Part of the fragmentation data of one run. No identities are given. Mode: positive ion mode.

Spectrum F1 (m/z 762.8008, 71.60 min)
745.8657	100
745.0611	41
727.8547	41
184.1734	12
744.2827	10
577.6086	8
297.3030	7
367.4301	6
339.3527	6
709.8064	6
311.3603	5
283.2843	5
325.3242	5
269.3015	5
395.4809	5
493.5981	4
381.4705	4
437.5082	4
409.4072	4
255.2415	4
213.1222	4
726.8867	3

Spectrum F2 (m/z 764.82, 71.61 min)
747.9069	100
729.8986	67
746.9351	40
711.8547	22
689.8313	10
728.9021	5
579.7020	5
689.0384	3
701.8629	2

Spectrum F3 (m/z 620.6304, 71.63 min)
382.4546	100
364.4449	36
602.7527	6
383.2174	3

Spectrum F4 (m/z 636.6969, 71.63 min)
636.6985	100
300.3247	47
356.3871	38
296.3297	18
352.3921	17
618.6877	13
338.3766	8
282.3143	7
324.3611	6
604.6354	4
328.3559	4
380.4232	1
340.3920	1

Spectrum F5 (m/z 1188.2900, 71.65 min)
608.7316	100
580.6748	86
609.7842	3
1142.3363	2
1158.3157	2

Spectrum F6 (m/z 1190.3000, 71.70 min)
609.7068	100
581.7126	82
580.8953	56
610.5847	55
608.8454	48
582.5731	45

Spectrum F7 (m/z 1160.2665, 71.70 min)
608.6675	100
552.6051	88
580.6361	19
296.3295	7

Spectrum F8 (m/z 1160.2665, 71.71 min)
608.7632	100
552.7088	79
580.7242	17

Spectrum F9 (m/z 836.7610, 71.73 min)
563.5867	100
537.5432	83
577.5919	59
565.5535	47
551.5353	36
549.5521	29
591.5993	21
819.8381	13
523.5074	9
535.5527	8
509.5014	7
579.5706	2

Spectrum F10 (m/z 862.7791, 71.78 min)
563.5720	100
577.5878	56
589.6124	39
591.6019	29
603.6215	22
845.9044	20
549.5583	14
575.5877	12
617.6227	8
535.5449	8
565.5631	5
845.2631	3
561.6219	3
605.6363	2

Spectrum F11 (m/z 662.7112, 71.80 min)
340.3645	100
645.7425	21
644.7544	13
356.3952	7
326.3173	5
284.3214	5
607.3572	4
627.8265	3

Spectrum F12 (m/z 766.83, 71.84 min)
748.8347	100
731.8544	17
749.8021	13
730.9477	10
711.7653	5
625.5303	4
730.2280	2
713.7708	2

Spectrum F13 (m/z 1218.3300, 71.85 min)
609.6708	100
610.6740	74
608.6681	42
611.6776	16
296.3298	3
353.3957	3
352.3922	3
591.6598	2
297.3333	2

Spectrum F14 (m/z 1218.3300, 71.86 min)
609.1530	100
609.8223	93
610.5628	66
611.5659	4

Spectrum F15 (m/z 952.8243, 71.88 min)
935.8534	100
653.5677	53
603.5662	37
606.5793	11
607.5601	10
935.2260	9
917.8328	7
605.6176	7
629.5853	4
627.5662	4
625.5757	4
679.5813	4
631.5760	3
655.5737	3
601.5656	3
315.2829	3
339.2967	3
681.6208	3
651.5876	2

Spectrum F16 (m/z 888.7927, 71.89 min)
589.5607	100
603.5800	54
871.8654	44
617.5963	26
591.5609	21
575.5458	19
615.5989	18
601.5792	16
577.5433	13
563.5481	7
561.5245	7
853.8525	6
871.1952	5
631.6013	5
629.6144	4
587.5703	3

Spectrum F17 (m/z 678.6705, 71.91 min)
678.6719	100
338.3764	28
426.3925	12
323.3292	12
660.6605	5
103.0384	4
380.3867	4
352.3913	2
354.3717	2
408.3823	2
356.3868	2
300.3250	1
118.0493	1
398.3600	1
647.6856	1
382.4023	1
146.0804	1
648.6893	1
384.3454	1

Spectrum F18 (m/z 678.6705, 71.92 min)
338.3905	100
323.3517	36
660.7563	35
661.7050	27
426.4215	22
356.3468	13
339.3920	10
300.3214	8

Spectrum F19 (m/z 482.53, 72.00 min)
338.3767	100
426.4650	95
300.3249	52
328.3560	26
394.4392	21
282.3144	18
408.4547	12
370.4031	11
356.3874	8
342.3716	5
482.5310	4
324.3610	3
357.3905	3
358.3934	3
286.3090	2
352.3926	2
310.3451	2

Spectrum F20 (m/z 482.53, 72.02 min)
426.5036	100
338.4124	76
300.3405	59
328.3817	53
394.4560	33
408.4656	12
412.4318	4
357.4329	2
339.3707	2

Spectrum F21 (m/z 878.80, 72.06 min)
579.5208	100
578.6025	94
605.6000	44
604.6462	39
861.7853	32
577.6553	29
603.6121	10
607.6104	7
550.5648	6
606.5997	6
551.5530	5
633.6243	5
632.6252	3
580.2397	3
576.7902	3
549.5051	2

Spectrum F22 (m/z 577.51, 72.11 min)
265.2379	100
239.2329	48
313.2822	26
247.2695	23
321.2990	20
503.5338	11
135.1255	9
149.1272	9
137.1180	7
151.1708	7
165.1936	7
123.1089	7
293.2588	6
221.2414	6
121.1062	4
163.1697	4
559.6042	3
297.2841	3
237.2814	3
521.4983	3
125.1486	3
139.1405	2

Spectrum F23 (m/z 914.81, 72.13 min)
897.8892	100
577.5390	45
615.5674	43
641.5837	32
897.2684	21
591.5528	19
879.8734	18
603.5486	16
629.5623	11
617.5889	11
563.5092	9
627.5684	9
643.6148	8
601.5204	8
613.5484	8
589.6254	6
565.5986	4
655.5306	3
879.2438	3
303.1986	3
631.5997	3
587.5076	3

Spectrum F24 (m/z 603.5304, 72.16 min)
603.5320	100
95.0848	40
265.2514	36
135.1163	32
121.1006	30
109.1006	27
97.1005	24
247.2411	17
149.1319	17
123.1163	12
111.1162	12
107.0850	9
93.0692	8
163.1474	7
165.1630	6
137.1319	6
153.1268	5
266.2550	4
139.1111	4
177.1632	3
111.0798	3
339.2883	2

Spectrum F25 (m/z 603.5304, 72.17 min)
265.2423	100
339.2867	31
247.2463	26
321.2867	23
529.5043	20
135.0925	10
149.1286	8
585.7191	5
151.1465	5
163.1549	5
547.6287	4
165.1688	4
293.2739	3
323.3026	3
137.1163	3
511.5299	3
237.2707	3
177.1877	3
303.2538	2
319.1989	2

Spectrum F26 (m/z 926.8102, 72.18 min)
606.6546	100
910.9667	93
605.6713	64
626.6443	29
628.6239	27
910.2436	23
625.6530	16
627.6404	15
578.6293	14
287.2469	11
580.6267	11
577.6245	9
654.6669	8
579.6465	8
604.7059	8
288.2589	6
893.0332	6
269.2188	4
341.3487	4
603.6813	4
653.6941	4
909.1504	4

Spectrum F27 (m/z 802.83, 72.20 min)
785.8666	100
784.9981	32
767.8824	9
746.8201	9
184.0732	4
783.9324	3
767.0350	3
756.8132	3
770.9305	2
518.5226	2

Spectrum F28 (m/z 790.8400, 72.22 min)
755.8186	100
605.5909	29
773.8793	25
772.9690	12
737.8057	12
716.8304	3
772.1414	2

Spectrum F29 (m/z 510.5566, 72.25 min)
272.3147	100
356.4257	35
338.4083	29
339.3766	8
300.3417	6
454.5355	5
282.3536	5

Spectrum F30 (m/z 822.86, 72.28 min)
549.5063	100
551.5490	80
523.4706	72
577.6172	61
804.9979	53
805.8475	21
757.9451	19
769.7914	17
787.9464	17
715.9498	14
739.9307	14
734.9337	10
563.5884	9
650.7731	8
550.5386	8
759.8585	8
754.0015	8
537.6714	7
184.1054	7
755.8470	7
772.0204	7
681.8387	6

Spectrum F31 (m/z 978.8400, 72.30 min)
659.6731	100
961.9102	75
631.6335	27
651.5911	21
679.6371	18
623.5566	8
655.6334	8
657.6665	8
609.7200	8
677.6284	7
608.7303	6
943.8797	5
629.6166	5
961.1158	5
285.1919	5
605.5823	4
627.6292	3
267.1823	3
367.3035	3
653.6240	2
339.3061	2
705.6943	2

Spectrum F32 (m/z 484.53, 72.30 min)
358.3931	100
357.3901	76
329.3588	16
330.3620	14
356.3872	13
339.3807	3
340.3831	3
328.3562	3

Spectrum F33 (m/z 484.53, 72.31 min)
358.3962	100
330.3953	79
356.4272	17
359.2483	4

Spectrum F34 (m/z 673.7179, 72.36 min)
655.7260	100
519.5936	14
505.5366	13
589.6592	13
561.6640	12
547.5595	12
435.4400	12
151.1583	10
477.5138	10
449.5055	9
617.6172	8
393.4207	8
603.7926	8
351.4270	8
533.5761	8
491.5778	8
379.4380	8
463.4972	7
407.4030	7
646.7534	7
575.7185	7
165.1346	7

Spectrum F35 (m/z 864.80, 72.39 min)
591.5588	100
565.5506	86
577.5634	69
551.5580	29
563.5605	28
605.5683	22
847.7526	17
537.5524	13
579.5620	13
593.5441	10
619.5931	8
549.5558	3
509.4844	3
592.1620	3

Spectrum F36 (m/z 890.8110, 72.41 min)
591.6078	100
577.6167	49
617.6484	33
603.6501	24
873.9253	21
605.6331	15
563.5752	15
589.7701	9
631.6672	8
619.6324	8
535.5635	3
645.6938	3
592.3008	2
873.2767	2

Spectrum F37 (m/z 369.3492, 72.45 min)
369.3502	100
147.1162	19
161.1318	18
135.1163	13
109.1006	9
259.2410	8
175.1473	8
149.1318	8
95.0848	7
243.2096	7
215.1785	7
189.1631	6
203.1787	5
123.1163	5
287.2721	5
257.2254	5
121.1006	5
233.2254	4
273.2565	4
229.1944	4
201.1632	4
247.2412	4

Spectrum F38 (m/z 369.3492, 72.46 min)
243.2174	100
287.2502	63
161.1073	58
233.1940	55
259.2452	55
135.1210	53
203.1616	52
189.1838	47
257.2141	47
273.2889	44
147.1947	42
215.1623	38
175.1615	34
229.2099	29
149.1604	29
247.2445	25
219.2384	23
205.1743	22
217.2154	20
313.2190	18
285.2516	18
201.2131	15

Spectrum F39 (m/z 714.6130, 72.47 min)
369.3210	100
697.6324	21
696.7654	5

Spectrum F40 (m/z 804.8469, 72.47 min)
184.0725	100
786.8337	9
267.2677	7
123.1164	4
437.1401	3
435.1464	3
520.5432	3
109.1009	2
95.0844	2
97.1008	2
111.1167	2
606.8909	2
124.9983	2
557.2579	2
730.8017	2
134.9324	2

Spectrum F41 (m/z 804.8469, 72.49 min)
787.8792	100
769.8685	44
787.0720	39
786.1082	11
283.2206	7
367.3798	7
311.2926	7
297.1418	6
339.3655	6
395.3761	6
353.4313	5
619.5732	5
269.3104	5
409.3770	5
423.4624	5
381.4392	4
451.5093	4
437.3239	4
255.2595	4
751.9993	4
184.0677	4
768.7396	4

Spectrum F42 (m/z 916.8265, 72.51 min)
617.6337	100
603.6210	55
899.9446	35
631.6465	21
589.6182	18
645.6657	8
643.6596	8
591.6403	7
577.5887	6
615.6648	5
629.6422	5
899.2480	4
605.6398	3
881.9548	3
619.6304	3
561.5789	3
575.6027	2

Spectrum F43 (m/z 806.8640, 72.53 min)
789.9109	100
771.8234	77
789.1243	33
753.8797	23
731.8156	9
788.0696	5
535.5533	3
608.7490	3
730.8926	3
743.9390	2

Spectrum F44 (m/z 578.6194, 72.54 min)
578.6214	100
296.3301	6
324.3615	5
282.3146	4
562.6270	4
268.2990	3
254.2833	3
310.3458	3
352.3926	2
560.6107	1
283.3181	1
297.3336	1
561.6144	1
311.3495	1
338.3770	1

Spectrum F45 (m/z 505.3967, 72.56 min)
487.5016	100
488.4767	20
151.1849	18
469.6674	12
379.4689	10
137.1010	9
123.0849	9
449.4203	8
281.3078	7
365.3939	6
445.4483	6
265.1520	6
349.2554	5
447.5258	5
497.1942	5
339.9149	5
411.3745	4
407.3457	4
263.2393	4
319.3361	4
239.2451	4
320.2289	4

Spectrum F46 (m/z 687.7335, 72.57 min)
669.7668	100
631.6793	14
505.6056	13
547.6827	13
561.6276	13
617.7709	12
519.5628	12
589.7265	11
533.5444	11
603.6970	11
463.4907	11
477.5387	11
407.4403	10
379.4205	10
421.4381	10
449.4645	10
393.4174	9
351.4327	9
575.6503	8
491.5228	8
323.3848	8
660.8048	7

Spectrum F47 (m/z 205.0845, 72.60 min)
170.8581	100
95.0301	98

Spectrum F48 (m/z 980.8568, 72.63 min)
963.8738	100
681.6243	18
653.5881	17
687.6702	13
631.6041	13
679.5963	9
625.5297	8
707.6229	7
633.6373	7
945.8711	6
659.6262	5
655.6168	5
605.6008	5
629.6013	4
577.5420	4
603.5836	4
657.6306	3

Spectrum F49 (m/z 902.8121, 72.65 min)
603.5881	100
579.5749	94
885.9029	46
601.5637	27
629.5864	21
605.6451	14
885.1600	9
867.8682	7
289.2297	7
631.6196	7
577.6898	5
575.5454	5
633.5750	4
271.2985	3
313.2667	2
884.1230	2

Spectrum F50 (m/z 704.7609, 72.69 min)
687.7874	100
686.7747	56
340.3746	51
284.3155	38
669.7943	12
326.3175	9
380.4231	7
184.0652	6
668.8104	4
674.8635	4
563.6475	3
312.3070	3
646.8020	3
644.8087	3
436.4982	3
689.7834	2
630.8043	2
579.5402	2

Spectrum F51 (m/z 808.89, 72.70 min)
790.9294	100
773.9438	24
791.9316	13
772.9066	13
753.8953	8
537.5721	4
755.9474	3
535.5439	3
549.6008	2

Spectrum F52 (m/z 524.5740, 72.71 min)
282.3145	100
524.5746	30
436.4860	19
352.3926	5
394.4395	5
286.3091	4
268.2991	3
272.2941	3
296.3302	2

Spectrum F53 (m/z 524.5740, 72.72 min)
282.3143	100
436.5227	51
394.4744	9
352.4279	8
286.3455	7
310.3409	4
272.3340	4
282.9993	3
300.2925	3
506.6002	3

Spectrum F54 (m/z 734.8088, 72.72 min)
734.8064	100
184.0724	83
646.7194	26
650.7150	18
716.8026	12
478.5342	9
422.4699	8
632.7034	7
506.5635	6
300.3240	5
352.3915	5
97.1005	4
111.1163	4
124.9990	4
536.6083	4
338.3759	3
534.5930	2
296.3285	2
356.3614	2
717.8024	2
647.7259	2
125.1319	2

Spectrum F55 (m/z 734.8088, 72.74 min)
717.6357	100
184.0519	8
716.2051	6
536.7330	5
646.8071	3
300.2852	3
650.8043	2
356.3394	2

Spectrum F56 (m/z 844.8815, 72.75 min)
827.9797	100
828.9572	84
810.9616	24
809.9478	19
537.6591	11
561.7347	9
789.9805	8
660.7596	7
786.0099	5
184.0615	4
818.0599	4
536.9104	4
812.0278	4
814.0269	4
771.9048	4
800.0125	4
577.7256	4
760.4969	3
787.8381	3
635.7504	3
574.6724	3
576.5386	3

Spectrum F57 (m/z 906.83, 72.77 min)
607.6032	100
606.6644	87
605.6809	65
578.6306	37
889.9263	34
579.6059	33
604.6876	33
633.6485	31
632.6759	20
577.6038	18
661.7051	11
603.6758	11
635.6813	7
550.5672	6
660.7057	6
631.6815	6
634.6378	6
551.5624	6
889.0178	4
549.5845	2

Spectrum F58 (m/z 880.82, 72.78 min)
579.6269	100
607.6093	87
578.6359	73
580.6017	71
581.5555	71
606.6735	68
577.6265	23
605.6972	20
863.8708	20
552.5662	14
553.5759	13
551.5751	12
635.6298	7
634.6353	4
524.5287	3
863.0687	3
525.6252	3

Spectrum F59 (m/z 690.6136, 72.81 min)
369.3297	100
672.8786	19
673.7104	16
661.8850	5
672.2061	4
536.7710	4
662.9373	3
632.8295	2
660.8634	2
658.8378	2
370.1598	2
366.4277	2
356.3436	2

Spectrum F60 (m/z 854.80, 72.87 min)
581.5302	100
580.5654	83
552.5260	58
553.5156	54
579.5782	22
551.5555	18
609.6273	7
608.6207	6
836.9666	5

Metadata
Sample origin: Homo sapiens
Acquired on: LTQ Orbitrap Velos
Sample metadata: treatment: mock infection; time: 0 h; method: lipidomics, positive mode, HSS T3 column, LTQ Orbitrap Velos; material: primary human microvascular endothelial cells; extract: MPLEx chloroform phase (lipids)
Title: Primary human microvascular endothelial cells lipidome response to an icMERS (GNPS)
